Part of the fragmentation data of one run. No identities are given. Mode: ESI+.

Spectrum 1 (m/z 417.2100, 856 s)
91.1062|3.1
119.0338|100.0
120.0259|71.4
121.0532|21.2
126.9779|8.3
127.9631|4.2
132.1532|7.4
132.9890|4.7
133.9853|3.0
157.0422|9.9
270.2150|5.5
278.0749|5.1
279.0756|7.7
281.1053|3.1
295.0758|6.1
296.0898|19.2
297.0838|29.5
343.1826|4.2
347.2293|21.7
361.1598|8.3
371.2567|3.7
381.2646|4.2
398.2794|3.8
399.2292|28.8
400.3208|3.8

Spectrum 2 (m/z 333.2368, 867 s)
151.0899|4.9
207.1725|3.4
221.0858|3.1
227.2596|3.4
233.1236|47.3
247.1122|3.2
249.1497|7.6
259.1058|3.6
263.1386|65.2
263.8410|4.5
270.2380|4.3
273.1536|6.0
275.2491|6.9
277.1545|22.1
287.1678|9.9
289.1620|4.0
291.1707|3.5
297.2075|4.5
303.2194|32.9
305.2114|7.8
314.2909|18.5
315.2233|100.0
316.2413|5.6

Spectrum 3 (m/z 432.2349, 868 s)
165.0675|30.3
166.0419|7.6
317.3120|3.3
345.2449|5.3
361.2703|12.7
362.3132|3.2
376.1496|3.2
414.2527|11.4
415.2277|100.0
423.1752|3.3

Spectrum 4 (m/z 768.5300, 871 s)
627.5605|10.5
708.5077|10.1
750.5235|20.2
751.5012|100.0
752.2525|3.8

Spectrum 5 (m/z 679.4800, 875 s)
618.5373|4.1
619.4494|23.8
661.5510|24.3
662.4465|100.0
663.1466|4.3

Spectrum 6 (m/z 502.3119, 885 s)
264.2259|3.1
361.2649|54.3
415.2037|5.2
431.3977|3.8
446.1841|3.9
467.3228|5.4
472.3474|4.1
484.3074|25.5
485.3519|100.0
494.4395|3.1

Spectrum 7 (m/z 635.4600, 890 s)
574.4648|3.2
575.4305|14.4
617.5460|55.0
618.4105|100.0
619.1443|3.9

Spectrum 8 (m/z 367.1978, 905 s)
297.0830|100.0
311.1314|7.2
331.1939|59.4
339.1779|5.3
348.2444|3.3
349.2286|13.3

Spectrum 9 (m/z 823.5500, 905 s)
235.0073|10.0
279.0714|3.2
291.1388|13.8
335.1601|5.1
763.5013|100.0
806.5080|58.9
807.4845|20.9

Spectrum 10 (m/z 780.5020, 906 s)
235.0510|10.3
279.0816|4.8
291.1721|14.5
323.1258|3.3
335.2072|6.6
637.3299|4.2
719.5441|5.5
720.5166|58.8
721.4836|3.5
745.4096|3.1
762.7930|6.6
763.5287|100.0

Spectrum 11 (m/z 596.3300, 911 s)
183.9948|100.0

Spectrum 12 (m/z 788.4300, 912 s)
184.0160|39.1
184.9567|3.9
393.2167|3.1
419.1890|9.4
603.5380|30.9
677.3730|35.1
753.4063|100.0

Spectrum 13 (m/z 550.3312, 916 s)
265.1316|17.9
506.3813|4.7
507.2301|42.6
532.3782|16.3
533.3502|100.0
541.6022|6.0

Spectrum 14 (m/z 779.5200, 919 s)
235.0539|10.7
247.1870|3.2
279.1155|5.0
291.1841|15.2
323.2318|3.3
335.2728|7.3
637.3191|4.3
719.4901|100.0
762.4871|77.1
763.4930|27.4

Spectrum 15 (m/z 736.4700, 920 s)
235.0361|8.7
279.0533|3.8
291.1885|12.8
335.1963|6.2
593.3093|4.5
675.4565|3.1
676.4723|41.6
719.4828|100.0

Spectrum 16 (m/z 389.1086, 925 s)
272.8080|4.8
287.1013|6.6
288.2380|6.9
289.2364|4.8
296.2593|4.8
297.0352|12.2
304.3282|9.3
305.1550|6.5
315.0849|24.9
317.1462|9.0
319.1088|8.2
329.1382|7.0
331.0959|5.6
332.1357|10.2
333.0913|55.1
342.1781|7.5
343.2600|17.0
345.1749|8.5
347.2044|6.9
351.1163|27.4
352.2700|15.8
353.1442|44.9
354.1491|7.2
361.1314|21.4
370.1651|15.5
371.1663|100.0
372.2009|23.3
380.4019|8.6

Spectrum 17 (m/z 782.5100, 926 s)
184.0155|11.2
191.0025|3.9
235.0851|17.4
236.0890|9.0
237.0835|4.5
247.1768|4.1
248.1601|3.3
279.0820|6.9
280.1036|4.9
291.1873|15.8
292.2752|14.8
293.1937|6.5
335.2365|9.5
336.2583|9.5
337.2605|5.7
599.4947|10.9
627.6407|3.3
638.4055|4.6
639.3879|6.0
691.3477|5.1
722.5597|7.6
723.5176|77.6
747.4296|8.1
764.5164|32.0
765.5438|100.0

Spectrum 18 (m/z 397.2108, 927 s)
119.0398|79.3
133.0108|75.7
149.0103|3.0
171.0434|3.9
173.0251|4.1
199.0715|10.1
207.0298|6.1
217.0767|6.7
245.1065|3.8
247.0755|59.8
263.0872|76.9
271.1124|59.3
277.1274|3.6
297.0718|100.0
315.1340|3.6
327.1236|4.4
341.1445|12.8
351.1702|8.7
361.2162|14.8
367.1764|8.7
369.1568|7.2
379.1904|54.9

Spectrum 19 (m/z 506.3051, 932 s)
265.1234|3.7
407.1165|2.0
488.3515|4.6
489.2852|46.4
506.3006|100.0

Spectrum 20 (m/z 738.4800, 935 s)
191.0782|3.5
235.0391|13.6
236.0411|7.9
237.0228|4.1
247.1431|3.7
248.1523|3.3
279.0793|5.0
280.0929|3.7
291.1844|13.2
292.1685|14.1
293.1793|6.7
335.2007|6.8
336.2026|6.9
337.1928|5.6
378.2223|3.8
594.3079|3.8
595.3251|7.0
678.4645|4.0
703.4036|4.3
720.5814|8.5
721.4610|100.0

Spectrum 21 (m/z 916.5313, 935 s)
195.0479|5.0
235.1240|6.2
239.0284|11.3
247.1347|9.5
255.1414|5.1
273.2511|5.2
279.0829|5.2
283.0541|47.9
289.2376|5.7
291.1781|54.7
299.2321|6.0
317.2110|10.7
327.0662|18.5
335.2205|27.8
343.1957|4.4
371.1254|7.6
379.2832|3.4
387.2620|4.0
415.1188|4.9
459.1807|6.5
503.1949|5.1
773.4537|9.7
898.5858|4.9
899.5361|100.0
916.5291|4.6

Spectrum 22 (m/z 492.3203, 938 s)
363.2497|5.6
419.2080|3.2
421.2921|12.6
422.2672|10.8
436.2180|8.9
456.2881|4.6
474.3404|16.7
475.2916|100.0
483.6999|6.5

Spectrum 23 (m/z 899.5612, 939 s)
296.1479|21.5
340.2241|19.6
384.2232|13.1
427.2197|9.6
428.2592|14.0
440.3976|16.3
471.3214|15.8
472.3029|12.5
484.4163|22.1
515.3751|19.1
516.3317|10.2
528.3490|38.8
559.3507|10.6
572.4084|37.0
616.5204|32.0
632.3857|10.4
660.4659|41.2
676.4982|9.5
704.6005|13.3
720.4280|14.0
748.5232|100.0
751.4732|15.8
764.5134|23.0
765.5099|20.2
779.4387|12.3
792.5326|20.6
808.5428|55.2
882.5272|21.9

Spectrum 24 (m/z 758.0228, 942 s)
183.9962|100.0
280.9934|3.6
339.9472|74.4
429.0681|4.5
502.9864|4.3
603.5919|3.2
617.5501|3.8
659.4854|3.4
698.5405|5.4
723.5396|6.2
727.4241|3.2
739.3984|10.0
740.3878|15.6
741.2122|14.6

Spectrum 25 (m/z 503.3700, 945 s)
361.2868|4.5
362.2792|25.8
485.3936|47.3
486.3284|100.0
486.9994|3.5

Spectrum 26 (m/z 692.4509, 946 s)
191.0235|4.0
235.0576|15.1
236.0574|6.4
247.1465|3.3
248.1498|3.1
279.0717|6.5
280.0909|3.7
291.1861|13.6
292.2047|15.7
323.1527|3.2
335.2418|7.5
336.2282|10.3
549.2718|4.1
550.2781|9.2
633.4521|3.6
675.5700|7.2
676.4580|100.0

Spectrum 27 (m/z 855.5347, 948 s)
296.1392|30.2
310.2260|14.1
340.2018|26.1
384.2318|22.3
428.2560|18.2
440.2824|26.9
471.2894|27.3
472.3184|14.0
484.3354|40.5
515.2940|20.2
528.3813|58.5
544.4230|10.7
559.3611|15.3
572.4048|35.7
616.4444|43.2
632.4838|11.4
660.4692|16.1
676.4639|17.5
704.4986|100.0
707.4233|21.0
720.4847|25.0
721.4617|26.8
735.5078|12.6
748.5339|24.0
764.5275|60.9
792.5017|13.2
837.4697|13.5
838.5140|17.1

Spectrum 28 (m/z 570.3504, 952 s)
184.0098|99.4
511.2350|20.7
552.3353|100.0
553.3950|9.1

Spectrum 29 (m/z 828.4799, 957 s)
175.0587|3.0
193.0488|3.1
194.9254|10.0
209.1014|3.0
235.0561|6.9
238.9785|11.1
247.1235|15.1
255.0963|6.5
273.1469|4.7
279.0641|5.4
283.0112|58.7
289.1519|4.4
291.1516|58.0
299.1057|8.0
317.1858|8.2
323.1793|3.0
327.0381|19.3
335.1856|33.2
343.1583|4.2
371.0472|8.9
415.1310|7.9
459.1409|6.2
503.2916|4.1
629.5472|5.8
643.4915|3.6
685.2822|19.2
811.4000|100.0
812.5173|6.1

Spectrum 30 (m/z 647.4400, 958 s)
191.0376|3.1
235.0636|10.6
247.1567|3.2
279.0987|5.5
291.1898|18.2
323.1489|3.1
335.2111|9.7
505.2403|12.2
587.4296|53.1
630.3951|100.0
631.4186|51.8

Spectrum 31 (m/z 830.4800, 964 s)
194.9460|5.4
196.9579|9.7
235.0309|7.3
240.9800|10.7
247.1101|15.7
255.0676|6.3
273.2012|6.4
279.0927|5.7
283.0100|19.9
284.1130|9.2
285.0113|37.6
291.1617|59.8
292.1535|19.3
299.1116|7.6
317.1787|9.0
327.0290|7.4
329.0577|16.1
335.1932|28.0
336.1935|10.8
343.1529|5.6
373.1438|6.5
417.1238|7.4
645.6433|5.2
686.4177|7.1
687.2938|18.4
812.4311|57.8
813.4647|100.0
814.4594|9.2

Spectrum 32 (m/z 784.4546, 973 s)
175.0457|3.3
184.0604|4.8
191.0584|3.5
193.1551|3.5
194.9837|12.2
235.0668|8.1
238.9962|11.9
247.1775|17.4
255.1010|6.1
273.1612|5.3
279.1161|7.2
283.0379|68.3
289.2504|4.8
291.1835|71.6
299.1595|7.3
317.2054|8.3
323.1441|4.5
327.0722|25.1
335.2197|39.8
343.1774|4.4
371.0730|8.4
379.3187|4.2
415.1295|7.7
423.2147|4.3
459.1606|6.0
641.2914|28.3
724.5170|5.3
767.4550|100.0

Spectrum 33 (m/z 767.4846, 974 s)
239.1127|12.8
252.1400|15.4
283.1511|12.7
296.1669|46.7
310.1793|18.1
340.2072|32.4
384.2398|25.0
396.3000|12.7
427.2463|23.5
428.2592|13.5
440.3339|51.1
471.3079|40.9
472.3183|20.1
484.3709|45.5
515.3733|24.0
528.4037|57.9
559.3044|22.3
572.4449|22.4
588.4100|15.9
616.4600|100.0
619.3846|18.2
632.4614|18.9
633.3882|23.3
647.4307|14.2
660.4809|20.5
676.4752|54.2
704.4644|19.5
750.4844|25.1

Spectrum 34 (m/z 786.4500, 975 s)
184.0044|66.0
197.0155|10.0
235.1263|7.0
241.0202|9.9
247.1554|14.5
255.0769|7.2
273.1713|5.3
279.1066|6.3
283.0376|15.9
284.1016|8.3
285.0496|51.8
289.1375|5.2
291.1740|61.5
292.1685|14.8
293.2473|4.5
299.2397|6.3
317.2257|9.9
329.0851|17.0
335.1899|35.8
336.2197|8.8
373.1459|7.5
417.1667|4.5
423.1079|4.3
601.5427|4.6
642.4348|6.8
643.3403|25.1
768.4620|30.0
769.4260|100.0

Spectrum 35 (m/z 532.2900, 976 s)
360.2179|5.7
389.2954|23.1
390.3033|44.3
391.2667|100.0
391.8797|3.5
486.3663|21.3
487.3741|5.6
515.3452|3.2

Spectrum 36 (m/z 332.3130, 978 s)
74.0970|4.6
85.1015|3.3
122.0287|100.0
270.2383|3.4
284.2575|15.7
314.2607|12.9

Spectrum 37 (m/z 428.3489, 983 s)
243.0983|10.9
271.1726|3.2
285.1699|3.6
299.0163|76.4
318.9727|8.5
340.9529|16.2
355.0313|100.0
365.2312|3.8
372.2275|7.2
382.1899|10.4
392.2329|5.2
393.2008|5.2
397.2634|8.8
410.2849|35.0
411.2449|31.9

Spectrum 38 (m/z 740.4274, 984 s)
150.9196|9.8
165.0357|3.4
194.9663|10.8
209.0083|5.8
211.0442|3.3
235.0418|7.4
238.9813|10.3
247.1202|14.2
255.0774|6.7
273.1696|4.0
279.0760|5.3
283.0150|54.2
289.1872|4.8
291.1413|65.8
299.1129|5.5
317.1716|7.4
327.0145|22.4
335.1886|37.5
371.0679|8.5
379.2073|4.8
415.1113|6.7
423.2225|4.6
597.2344|35.4
599.4894|6.7
681.4578|4.4
722.4448|6.0
723.3928|100.0
740.4249|9.7

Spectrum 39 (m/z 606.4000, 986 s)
165.0260|3.1
191.0212|3.7
209.0291|4.6
235.0662|11.6
236.0536|8.9
237.0761|5.4
247.1630|4.1
265.1999|7.0
279.0876|4.9
280.1094|3.6
291.1698|11.4
292.1821|15.0
293.1831|9.4
335.1918|7.1
336.2229|9.7
337.2352|8.9
461.2073|5.0
462.2195|16.7
463.2285|26.1
588.4142|17.8
589.3998|100.0

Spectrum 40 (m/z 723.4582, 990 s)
239.0971|22.2
252.1290|22.2
283.1307|15.2
296.1546|58.9
310.1730|20.9
340.2070|44.9
384.2477|21.4
396.2815|17.1
427.2905|26.8
428.2508|22.7
440.3184|44.7
441.3045|18.6
471.2946|42.7
484.3563|56.9
515.3143|39.5
528.3964|23.3
544.3779|14.9
559.3329|23.7
572.4176|100.0
575.3373|12.9
588.4360|15.4
589.3659|25.6
603.3743|15.3
616.4554|20.8
632.4388|50.9
647.3746|15.9
660.4495|26.8
706.4697|43.2

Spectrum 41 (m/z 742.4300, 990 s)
152.9389|13.7
175.0568|4.9
196.9960|9.2
209.0898|6.0
235.0860|7.6
241.0190|8.6
247.1653|13.7
255.1650|6.3
273.2795|4.1
279.1151|5.5
283.0008|7.9
284.0527|4.9
285.0527|46.9
291.1792|64.6
292.1656|9.0
293.2336|4.8
299.1517|4.9
317.2013|7.0
329.0943|16.5
335.2073|32.0
336.2131|4.6
373.1062|7.3
417.0978|5.1
599.2966|39.9
601.4977|7.1
724.6205|11.6
725.4218|100.0
742.4339|5.8

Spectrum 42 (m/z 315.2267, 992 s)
89.0591|12.5
117.0184|52.1
121.0194|9.4
133.0201|57.2
165.0215|55.6
177.0655|17.7
187.0509|21.6
191.1428|3.0
193.0485|11.2
195.0836|4.2
209.0461|100.0
221.0955|6.0
227.0669|18.6
233.1240|4.6
241.1459|3.0
245.0869|61.8
253.1140|11.4
255.1016|3.3
259.0582|18.3
269.1075|9.4
271.1050|13.4
273.2992|3.9
279.2503|4.4
287.1057|8.8
296.2446|3.1
297.1562|60.6
298.1328|6.2

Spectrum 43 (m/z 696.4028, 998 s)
150.9530|30.3
165.0314|7.2
191.0423|3.5
194.9627|11.0
209.0451|9.1
235.0742|7.7
238.9781|12.0
247.1136|13.7
253.1250|5.9
255.0980|6.6
273.1886|4.9
279.0894|5.9
283.0175|50.4
289.1683|3.8
291.1829|68.1
297.1449|4.5
299.1215|3.9
317.2223|6.8
327.0782|18.5
335.1931|35.1
371.0638|9.0
379.2163|4.7
415.1353|4.0
423.2630|3.3
553.2380|65.2
678.5781|6.9
679.3899|100.0
696.3925|10.3

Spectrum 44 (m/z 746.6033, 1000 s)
184.0008|61.0
547.3173|3.7
605.5567|100.0
703.5125|4.3
728.3278|4.4
729.4758|25.3

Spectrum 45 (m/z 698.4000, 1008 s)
151.0073|4.5
152.9502|28.6
165.1006|4.8
191.0940|4.1
197.0279|6.1
209.0624|6.9
235.1951|5.9
241.0569|7.9
247.1556|9.5
253.0921|4.1
255.1322|5.1
273.2253|4.1
279.1544|5.0
283.0486|6.2
284.0681|3.9
285.0580|42.5
291.1988|58.5
292.1767|5.7
293.2287|6.5
317.2177|6.0
329.0710|15.6
335.2259|30.4
373.0857|8.7
379.1459|3.8
423.2661|4.3
554.3152|4.6
555.2609|49.6
681.3563|100.0

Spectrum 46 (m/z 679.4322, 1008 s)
239.1124|22.2
252.1085|19.4
283.1332|15.3
296.1513|58.6
310.1782|13.5
340.1925|35.6
354.2164|12.2
383.2667|15.4
384.2260|23.4
396.2728|17.8
427.2984|35.8
440.3090|56.7
441.3038|13.9
471.3398|37.1
484.3730|18.4
485.3430|13.2
500.3416|10.8
515.3181|39.8
528.3861|100.0
531.2988|12.5
544.3723|10.5
545.3204|19.3
559.3486|10.9
572.3937|19.5
588.4062|42.4
603.3654|18.7
616.4072|23.2
662.4326|33.9

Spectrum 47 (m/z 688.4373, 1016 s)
184.1980|3.4
364.3159|4.4
469.2854|4.8
503.3086|7.2
505.3086|4.0
547.3564|5.2
554.4260|3.2
577.3631|28.1
590.5092|5.7
597.3195|15.3
603.3145|7.7
614.3171|4.1
615.4399|25.0
628.3392|3.1
629.3490|7.1
632.4209|9.3
643.6214|3.5
650.5168|3.2
652.3999|15.4
653.3864|15.2
670.3160|62.0
671.3552|100.0
672.0923|7.3

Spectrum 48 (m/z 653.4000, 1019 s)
150.9424|12.2
184.0225|3.4
209.0571|4.1
233.1109|43.0
239.0033|3.3
259.1264|6.0
283.0360|12.5
291.1906|13.8
292.1963|5.5
327.0619|5.2
335.2072|9.1
336.2312|4.3
379.2346|14.3
393.2133|3.6
421.2362|6.1
435.2569|3.2
509.2120|21.4
510.2130|12.4
597.3508|100.0
598.4026|4.2
635.3917|19.8
636.3622|14.9

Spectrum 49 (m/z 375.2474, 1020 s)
87.0460|16.6
115.0686|42.3
116.0790|5.5
164.0182|8.5
245.1543|3.4
270.2491|5.1
288.2849|8.0
301.2211|12.9
305.1717|14.8
315.2107|100.0
319.1513|11.2
329.2361|3.4
339.2118|4.9
343.2128|10.3
347.2492|3.6
356.2910|3.9
357.2298|31.7
358.2704|3.2

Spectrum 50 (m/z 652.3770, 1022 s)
150.9875|40.6
165.0225|9.9
184.0366|6.2
191.0671|4.3
195.0043|8.7
209.0809|13.7
211.1124|3.9
235.0991|5.7
239.0213|9.8
247.1768|10.5
253.1152|6.7
255.1281|3.1
259.1417|10.5
279.1276|4.5
283.0571|48.9
291.2143|54.7
297.1064|6.0
317.2394|6.5
327.0631|20.8
335.2362|39.5
341.1894|3.3
371.1001|4.6
379.2413|3.4
423.2630|4.8
467.3281|3.3
509.2175|100.0
634.5385|7.6
635.3910|88.0

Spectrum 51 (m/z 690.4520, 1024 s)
184.0148|38.9
305.2255|7.4
357.2850|8.0
361.2620|6.5
447.3015|8.6
505.3806|21.5
543.3133|14.8
549.5060|35.4
555.2231|9.3
556.2540|10.7
561.3635|15.1
570.2481|7.9
587.4108|85.6
590.5791|9.5
592.5047|13.6
599.4084|12.1
603.0449|11.6
617.3712|49.6
630.2447|12.3
631.3934|7.8
634.4341|11.4
653.8198|8.2
654.5989|15.5
655.4555|35.2
660.4445|24.1
672.2687|100.0
673.5253|98.0
681.4724|7.6

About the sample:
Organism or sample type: Homo sapiens
Mass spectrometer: LTQ Orbitrap Velos
Preparation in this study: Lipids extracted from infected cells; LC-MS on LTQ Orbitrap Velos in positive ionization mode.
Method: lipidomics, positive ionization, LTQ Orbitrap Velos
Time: 36 h post-infection
Strain: 2B4
Dose: MOI 5
Treatment: mock infection
Material: cells
Data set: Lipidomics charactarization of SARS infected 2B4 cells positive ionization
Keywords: proteomics
Repository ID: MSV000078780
